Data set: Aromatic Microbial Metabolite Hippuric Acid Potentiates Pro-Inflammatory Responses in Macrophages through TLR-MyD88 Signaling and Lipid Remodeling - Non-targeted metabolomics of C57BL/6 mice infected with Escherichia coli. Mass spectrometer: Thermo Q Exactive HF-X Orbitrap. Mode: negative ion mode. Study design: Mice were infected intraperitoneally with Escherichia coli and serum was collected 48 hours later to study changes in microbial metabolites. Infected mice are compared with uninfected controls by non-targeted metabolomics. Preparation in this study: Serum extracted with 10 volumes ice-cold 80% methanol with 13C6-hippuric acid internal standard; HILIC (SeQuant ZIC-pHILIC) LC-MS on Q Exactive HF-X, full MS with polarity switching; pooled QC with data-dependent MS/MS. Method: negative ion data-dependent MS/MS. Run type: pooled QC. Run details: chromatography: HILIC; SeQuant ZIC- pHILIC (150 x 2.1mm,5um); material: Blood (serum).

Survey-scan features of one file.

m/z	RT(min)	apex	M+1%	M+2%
155.866	7.34	3.5e6	-	-
248.054	7.34	1.5e6	-	-
70.946	7.34	1.4e6	-	-
164.836	7.34	1.1e6	-	-
201.802	7.34	1.0e6	-	-
174.840	7.34	5.0e5	-	-
172.842	7.34	4.7e5	-	-
213.880	7.34	4.4e5	-	-
157.863	7.34	4.2e5	-	-
156.866	7.34	3.6e5	-	-
173.009	7.35	3.6e6	6	-
98.974	7.35	5.3e5	-	-
220.083	7.35	4.2e5	-	-
215.093	7.37	5.3e5	-	-
134.907	7.37	5.0e5	-	-
99.970	7.37	4.0e5	-	-
92.928	7.38	2.6e6	-	-
196.065	7.38	2.2e6	-	-
180.860	7.38	7.4e5	-	-
96.977	7.38	4.9e5	-	-
331.919	7.38	3.6e5	-	-
258.921	7.40	1.0e6	-	-
178.859	7.40	5.8e5	-	-
134.907	7.40	5.2e5	-	-
74.940	7.40	3.8e5	-	-
96.922	7.40	3.2e5	-	-
89.024	7.41	4.5e6	-	-
99.926	7.41	1.2e6	-	-
117.019	7.41	6.7e5	-	-
96.977	7.41	5.5e5	-	-
177.860	7.41	4.9e5	-	-
174.861	7.41	4.7e5	-	-
246.057	7.43	4.8e6	6	-
163.840	7.43	2.6e6	-	-
70.946	7.43	2.2e6	-	-
94.925	7.43	2.2e6	-	-
330.919	7.43	1.6e6	-	-
198.809	7.43	1.5e6	-	-
312.909	7.43	1.4e6	23	49
144.866	7.43	1.2e6	-	-
